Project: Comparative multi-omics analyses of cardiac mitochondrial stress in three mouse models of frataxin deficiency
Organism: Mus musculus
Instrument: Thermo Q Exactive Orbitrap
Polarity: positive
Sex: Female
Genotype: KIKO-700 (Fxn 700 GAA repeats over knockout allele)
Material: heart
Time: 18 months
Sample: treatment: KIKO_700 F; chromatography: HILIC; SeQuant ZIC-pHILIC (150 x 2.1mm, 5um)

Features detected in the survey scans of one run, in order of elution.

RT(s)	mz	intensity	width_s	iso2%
738	213.040	8.1e4	10	-
738	212.035	5.9e4	10	-
738	345.250	3.6e4	18	-
738	150.078	3.6e4	359	-
738	600.051	3.1e4	9	-
738	106.086	2.9e4	221	-
738	296.098	2.9e4	12	-
739	337.172	3.3e5	15	-
739	260.197	1.3e5	17	-
739	333.169	1.3e5	19	-
739	468.126	6.5e4	10	-
739	262.051	3.4e4	15	-
739	237.996	3.3e4	9	-
739	315.159	3.3e4	14	-
740	615.155	2.6e5	13	-
740	639.073	1.2e5	10	-
740	305.047	7.1e4	14	-
740	569.057	5.8e4	13	-
740	194.048	5.7e4	13	-
740	451.161	4.9e4	10	-
740	199.039	4.0e4	56	-
740	452.085	3.6e4	8	-
740	855.067	3.6e4	12	-
740	510.028	3.6e4	13	-
740	661.056	3.3e4	6	-
740	303.119	2.8e4	5	-
740	291.702	2.7e4	17	-
741	450.019	2.8e5	18	-
741	389.132	1.3e5	20	-
741	279.072	8.3e4	17	-
741	819.125	4.0e4	8	-
741	456.078	3.9e4	9	-
741	491.033	3.6e4	12	-
741	684.120	3.4e4	6	-
741	222.005	3.3e4	15	-
741	668.080	3.2e4	8	-
741	637.137	3.1e4	12	-
743	267.024	8.3e4	18	-
743	289.006	3.1e4	8	-
744	255.065	1.1e5	15	-
744	263.031	9.9e4	14	-
744	166.052	5.7e4	13	-
744	161.129	5.4e4	15	-
744	472.001	5.1e4	10	-
744	405.010	4.2e4	14	-
744	237.054	4.2e4	10	-
744	158.165	3.4e4	15	-
744	195.044	3.0e4	12	-
745	262.069	1.5e5	17	-
745	630.072	1.3e5	14	-
745	422.036	7.0e4	15	-
745	255.009	2.9e4	8	-
745	166.055	2.9e4	5	-
745	285.013	2.7e4	8	-
747	625.116	2.3e5	13	-
747	177.087	1.2e5	19	-
747	205.155	1.0e5	9	-
747	270.148	4.1e4	19	-
747	652.053	3.8e4	10	-
747	393.018	3.1e4	5	-
748	190.107	2.7e5	241	-
748	469.050	7.3e4	11	-
748	122.077	4.2e4	23	-
748	177.102	4.0e4	109	-
748	420.332	2.9e4	207	-
748	284.197	2.9e4	13	-
749	795.114	3.8e4	5	-
749	214.099	3.1e4	48	-
750	335.074	2.1e5	14	-
750	697.102	1.2e5	8	-
750	346.041	9.3e4	21	-
750	776.084	7.4e4	11	-
750	484.277	6.6e4	14	-
750	706.066	6.2e4	8	-
750	490.995	4.2e4	9	-
750	357.056	3.8e4	10	-
750	593.089	3.4e4	6	-
750	631.075	2.7e4	14	-
752	487.117	2.1e5	13	10
752	195.003	1.1e5	27	-
752	490.074	1.1e5	9	-
752	260.011	6.6e4	118	-
752	226.038	6.3e4	10	-
752	248.087	4.3e4	15	-
752	579.074	4.2e4	8	-
752	521.068	4.1e4	8	-
752	178.073	3.9e4	15	-
752	322.066	3.4e4	13	-
752	188.056	3.2e4	11	-
752	605.137	2.9e4	6	-
752	242.079	2.9e4	6	-
752	220.118	2.9e4	165	-
752	233.067	2.8e4	9	-
752	233.042	2.7e4	10	-
753	144.066	2.8e5	11	-
753	126.055	2.2e5	379	-
753	168.066	1.6e5	9	-
753	239.139	1.5e5	45	-
753	447.033	9.5e4	10	-
753	425.045	8.6e4	15	-
753	306.093	5.5e4	16	-
753	247.048	4.4e4	31	-
753	350.075	3.1e4	20	-
753	200.092	2.8e4	272	-
754	146.980	1.7e5	35	-
754	666.930	8.2e4	7	-
754	292.049	7.6e4	10	-
754	459.903	4.7e4	13	-
754	271.105	3.2e4	19	-
754	270.064	2.7e4	15	-
755	191.066	3.4e5	11	-
755	221.077	7.5e4	14	-
755	227.100	6.2e4	16	-
755	218.077	3.1e4	10	-
755	401.061	3.0e4	6	-
755	210.097	3.0e4	25	-
755	613.160	2.9e4	14	-
757	140.011	3.1e5	14	-
757	253.008	2.5e5	15	-
757	202.108	2.2e5	13	-
757	231.027	2.0e5	13	-
757	98.984	1.9e5	15	-
757	373.912	1.5e5	45	-
757	97.028	1.1e5	13	-
757	353.921	9.9e4	20	-
757	230.042	4.9e4	13	-
757	254.042	4.9e4	13	-
757	123.044	4.0e4	13	-
757	88.039	3.6e4	23	-
757	213.988	3.5e4	13	-
757	340.081	3.0e4	40	-
757	464.082	2.9e4	8	-
757	333.086	2.8e4	22	-
758	248.053	1.7e5	14	-
758	196.961	1.5e5	13	-
758	400.901	7.9e4	14	-
758	409.942	6.0e4	11	-
758	311.964	4.1e4	10	-
759	116.011	1.5e5	14	-
759	392.915	6.1e4	13	-
759	294.938	5.0e4	14	-
759	605.896	3.1e4	11	-
759	490.892	3.1e4	13	-
760	433.887	3.1e5	16	-
760	213.016	1.7e5	14	-
760	414.897	4.8e4	22	-
760	507.919	4.7e4	13	-
760	658.741	2.9e4	11	-
760	531.864	2.9e4	15	-
760	319.161	2.8e4	9	-
762	336.894	2.4e5	19	-
762	120.966	4.6e4	26	-
762	260.053	4.4e4	19	-
762	161.993	3.2e4	24	-
763	460.824	1.2e5	23	-
763	263.053	9.5e4	13	-
763	109.029	6.1e4	15	-
764	414.884	2.1e5	37	-
764	430.862	1.6e5	37	-
764	357.934	1.4e5	40	-
764	122.077	3.9e4	31	-
764	206.067	3.4e4	22	-
764	392.112	3.3e4	8	-
764	207.006	3.2e4	15	-
764	285.035	3.2e4	10	-
766	218.943	5.3e4	24	-
768	243.027	2.3e5	21	-
768	416.873	2.1e5	30	-
769	291.130	3.6e5	13	-
769	283.019	2.7e5	19	-
769	278.064	9.2e4	22	-
769	684.204	3.1e4	313	-
769	313.112	2.8e4	10	-
771	262.140	1.8e5	13	-
771	358.876	8.6e4	37	-
771	166.050	8.5e4	62	-
771	338.902	6.7e4	32	-
771	528.839	6.6e4	27	-
771	290.146	6.3e4	14	-
771	436.880	3.3e4	26	-
772	261.037	2.3e5	16	-
772	631.150	9.4e4	13	-
772	218.102	9.0e4	331	-
772	130.123	2.9e4	297	-
773	436.866	7.4e4	31	-
773	370.053	7.0e4	38	-
773	284.122	2.9e4	10	-
773	216.985	2.7e4	31	-
775	240.925	1.8e5	38	-
775	305.001	3.4e4	16	-
775	402.978	3.0e4	14	-
776	273.037	8.1e4	14	-
776	219.005	5.4e4	13	-
776	130.098	4.5e4	77	-
776	148.004	4.2e4	30	-
776	269.117	3.7e4	12	-
777	237.016	3.2e4	12	-
779	313.030	7.1e4	14	-
779	576.075	3.3e4	13	-
779	550.822	2.8e4	32	-
780	151.626	2.0e5	25	-
780	438.855	6.0e4	29	-
780	221.150	5.1e4	17	-
780	114.062	3.6e4	133	-
783	158.922	3.9e4	39	-
784	458.862	3.1e4	26	-
785	183.975	1.5e5	65	-
785	688.138	1.3e5	13	-
785	330.073	9.8e4	35	-
785	452.844	7.5e4	35	-
785	360.884	6.8e4	25	-
785	380.858	6.5e4	25	-
785	395.894	5.3e4	30	-
785	382.866	5.2e4	20	-
785	427.096	3.9e4	12	-
785	474.825	3.1e4	20	-
785	360.140	2.7e4	13	-
786	262.907	2.1e5	29	-
786	300.984	7.3e4	57	-
786	460.837	6.6e4	25	-
786	379.916	5.5e4	30	-
786	458.847	4.0e4	21	-
789	316.961	9.5e4	76	-
789	243.074	3.9e4	50	-
789	275.935	3.1e4	77	-
789	229.046	3.0e4	12	-
790	301.152	3.7e5	19	-
790	160.061	2.7e4	297	-
792	160.076	8.0e4	108	-
792	204.148	3.5e4	21	-
793	178.993	7.3e4	15	-
793	311.979	4.2e4	15	-
794	296.002	3.6e4	15	-
794	188.116	3.4e4	12	-
795	617.101	9.7e4	17	-
795	506.007	8.6e4	18	-
795	387.051	8.4e4	16	-
795	366.097	3.9e4	14	-
795	603.985	3.2e4	8	-
797	416.374	6.2e4	177	-
797	375.224	4.3e4	14	-
797	408.029	3.7e4	18	-
797	284.197	3.0e4	52	-
797	364.089	2.8e4	12	-
798	727.124	8.7e4	12	-
799	665.040	4.4e4	14	-
799	749.106	3.3e4	12	-
799	258.110	2.7e4	42	-
801	930.122	4.2e4	10	-
801	426.992	3.8e4	20	-
801	567.063	3.6e4	16	-
802	422.036	3.4e5	16	-
802	589.045	2.0e5	17	-
802	225.016	1.5e5	14	-
802	243.027	1.5e5	14	-
802	147.113	7.9e4	22	-
802	624.096	5.5e4	12	-
802	359.085	4.9e4	16	-
802	114.063	2.7e4	26	-
803	127.039	1.1e5	14	-
803	611.027	6.3e4	17	-
803	646.078	3.4e4	12	-
805	207.005	4.2e4	13	-
806	538.084	6.9e4	14	-
806	133.076	3.1e4	192	-
807	305.001	7.5e4	18	-
807	402.978	7.4e4	17	-
807	521.067	2.9e4	9	-
807	98.984	2.9e4	20	-
808	190.098	6.4e4	69	-
808	111.092	3.7e4	350	-
808	173.071	3.7e4	65	-
808	122.077	3.6e4	160	-
810	255.098	3.3e5	48	-
810	369.250	3.2e5	29	-
810	103.087	1.3e5	291	-
812	203.007	4.2e4	68	-
812	277.103	3.2e4	12	-
814	744.083	1.9e5	15	-
814	164.930	1.2e5	61	-
814	297.917	6.2e4	28	-
814	766.065	2.8e4	13	-
815	185.129	1.3e5	25	-
815	218.984	9.9e4	118	-
815	214.647	3.9e4	21	-
815	320.109	3.3e4	12	-
816	410.087	3.3e4	12	-
816	566.079	3.3e4	13	-
818	279.005	4.5e4	118	-
818	458.848	3.6e4	17	-
818	288.048	3.5e4	28	-
818	438.855	2.7e4	16	-
819	340.081	1.8e5	21	-
819	252.993	6.3e4	16	-
819	529.987	3.5e4	46	-
819	181.009	2.8e4	8	-
820	362.063	5.1e4	16	-
820	207.078	3.3e4	61	-
820	209.129	2.9e4	29	-
822	189.149	3.5e4	17	-
822	285.069	3.3e4	14	-
823	263.087	1.1e5	14	-
823	178.036	2.8e4	325	-
823	571.000	2.7e4	34	-
824	189.168	4.6e4	8	-
826	509.007	2.7e4	51	-
827	290.098	6.2e4	20	-
827	536.166	3.3e4	340	-
827	733.106	3.1e4	16	-
827	284.044	3.0e4	13	-
828	298.187	1.9e5	16	-
828	749.084	5.4e4	17	-
828	637.115	5.1e4	16	-
828	228.171	3.2e4	26	-
828	70.570	2.8e4	14	-
830	144.138	5.6e4	32	-
830	735.094	4.2e4	17	-
831	651.107	6.2e4	14	-
832	508.004	2.0e5	53	-
832	307.083	1.7e5	13	-
832	205.155	1.1e5	18	-
832	637.140	7.4e4	16	-
832	190.157	5.6e4	20	-
832	170.093	3.4e4	167	-
832	270.148	3.2e4	94	-
832	172.133	3.0e4	325	-
833	175.144	1.7e5	16	-
833	657.124	1.3e5	18	-
833	249.072	9.1e4	13	-
833	192.050	4.2e4	13	-
835	189.169	4.8e4	13	-
835	158.165	4.4e4	42	-
839	556.138	4.6e4	16	-
840	291.702	4.0e4	67	-
843	157.170	3.8e4	62	-
843	114.070	2.7e4	18	-
844	238.038	4.4e4	13	-
844	195.032	4.0e4	272	-
844	74.118	3.2e4	12	-
845	333.169	6.2e4	39	-
845	288.228	4.2e4	23	-
845	305.098	3.3e4	13	-
845	123.060	2.7e4	59	-
847	711.048	7.5e4	17	-
847	259.961	6.0e4	60	-
847	277.103	3.8e4	11	-
848	689.066	2.6e5	16	7
848	444.032	5.1e4	15	-
848	74.119	4.8e4	11	-
849	590.090	5.7e4	16	-
851	787.042	2.9e4	16	-
852	155.082	7.5e4	186	-
853	263.087	6.6e4	16	-
853	222.006	5.3e4	39	-
855	143.118	6.1e4	368	-
856	213.121	4.0e4	19	-
857	313.064	2.5e5	15	-
857	335.046	3.7e4	12	-
859	397.103	1.4e5	16	-
859	128.954	7.0e4	32	-
859	433.024	2.8e4	9	-
860	114.069	7.2e4	8	-
860	243.983	2.9e4	61	-
862	419.085	3.0e4	14	-
863	249.072	1.5e5	15	-
863	271.054	3.9e4	13	-
863	114.070	2.7e4	62	-
866	768.081	5.0e4	17	-
866	262.897	4.9e4	8	-
867	746.099	2.4e5	17	-
867	316.952	4.7e4	26	-
867	336.140	4.5e4	15	-
867	224.992	3.5e4	20	-
868	368.041	3.6e4	15	-
868	300.974	3.1e4	21	-
872	137.983	1.5e5	16	-
872	193.002	3.4e4	298	-
874	360.012	2.0e5	19	-
874	262.888	1.9e5	20	-
874	133.028	8.9e4	15	-
874	252.977	8.6e4	15	-
874	248.022	6.2e4	12	-
874	382.837	4.2e4	17	-
874	292.942	3.3e4	16	-
874	390.919	2.9e4	15	-
874	374.941	2.8e4	17	-
874	240.906	2.7e4	16	-
874	218.975	2.7e4	19	-
875	183.965	2.8e5	21	-
875	257.932	9.7e4	17	-
875	244.024	6.4e4	23	-
875	479.962	3.7e4	13	-
876	355.057	7.6e4	17	-
876	158.913	2.9e4	19	-
876	320.020	2.7e4	12	-
878	133.097	3.0e5	24	-
878	204.033	5.2e4	15	-
879	142.939	3.4e5	21	-
879	158.621	1.1e5	7	-
879	260.001	1.0e5	21	-
